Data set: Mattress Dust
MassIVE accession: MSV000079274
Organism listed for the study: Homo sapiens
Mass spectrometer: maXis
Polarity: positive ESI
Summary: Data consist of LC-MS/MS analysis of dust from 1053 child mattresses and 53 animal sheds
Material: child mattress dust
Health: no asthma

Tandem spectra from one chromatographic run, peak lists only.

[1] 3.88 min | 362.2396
362.239 (100)

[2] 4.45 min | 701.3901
701.390 (100)

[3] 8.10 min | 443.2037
443.202 (100)
363.251 (9)
339.245 (5)
142.938 (36)

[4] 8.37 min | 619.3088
619.309 (100)
539.353 (2)
500.364 (2)
499.359 (10)

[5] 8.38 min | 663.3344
663.335 (100)
583.386 (2)
563.393 (2)
562.398 (2)
561.397 (2)
544.387 (1)
543.384 (5)

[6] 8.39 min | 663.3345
663.335 (100)
583.378 (2)
563.398 (2)
561.391 (2)
544.388 (2)
543.380 (5)
228.204 (2)

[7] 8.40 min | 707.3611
707.361 (100)
608.431 (3)
607.425 (4)
605.430 (4)
587.411 (3)
319.187 (2)

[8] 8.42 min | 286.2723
284.330 (100)
268.260 (17)

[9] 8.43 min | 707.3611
707.361 (100)
607.424 (4)
606.421 (3)
587.410 (9)

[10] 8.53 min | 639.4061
639.406 (100)
553.294 (4)

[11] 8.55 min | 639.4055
639.406 (100)
553.295 (2)

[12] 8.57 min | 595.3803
595.380 (100)
517.366 (2)

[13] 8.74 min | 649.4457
649.447 (100)

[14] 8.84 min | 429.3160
429.316 (100)
326.322 (4)
325.326 (13)
324.323 (51)
310.302 (3)

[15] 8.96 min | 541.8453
541.842 (100)
377.212 (15)
340.308 (13)
283.261 (18)

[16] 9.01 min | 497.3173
497.316 (100)
494.308 (4)
377.201 (5)
333.188 (4)
177.113 (7)
144.077 (5)
133.086 (7)

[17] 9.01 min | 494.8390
481.257 (23)
472.294 (33)
377.208 (32)
333.186 (51)
289.158 (41)
221.136 (31)
177.113 (67)
166.089 (27)
144.075 (46)
133.087 (100)
124.080 (38)

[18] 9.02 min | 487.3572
487.358 (100)
333.177 (5)

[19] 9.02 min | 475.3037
475.304 (100)
473.341 (22)
463.243 (5)
333.192 (5)
282.272 (7)
177.112 (8)
144.075 (6)
133.086 (8)

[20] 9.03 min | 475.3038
475.304 (100)
473.343 (24)
377.211 (10)
333.186 (8)
289.163 (6)
282.274 (10)
144.076 (14)
133.084 (11)

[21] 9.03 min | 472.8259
377.219 (39)
333.182 (37)
289.162 (49)
177.110 (84)
166.084 (69)
144.076 (72)
133.086 (100)

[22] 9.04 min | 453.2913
453.289 (100)
450.285 (9)
437.226 (7)
133.085 (9)

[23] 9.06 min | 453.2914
453.290 (100)
450.280 (11)
377.208 (9)
333.189 (10)
144.072 (8)

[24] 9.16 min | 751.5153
751.515 (100)
711.961 (5)

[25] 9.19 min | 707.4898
707.672 (1)
707.489 (100)

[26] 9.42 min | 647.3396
647.340 (100)
528.391 (2)
527.388 (7)

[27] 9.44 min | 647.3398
647.338 (100)
644.436 (2)
528.389 (3)
527.401 (7)

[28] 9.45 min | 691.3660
691.366 (100)
571.407 (6)

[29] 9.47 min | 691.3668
691.365 (100)
571.418 (5)

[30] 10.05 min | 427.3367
427.337 (100)
339.334 (5)
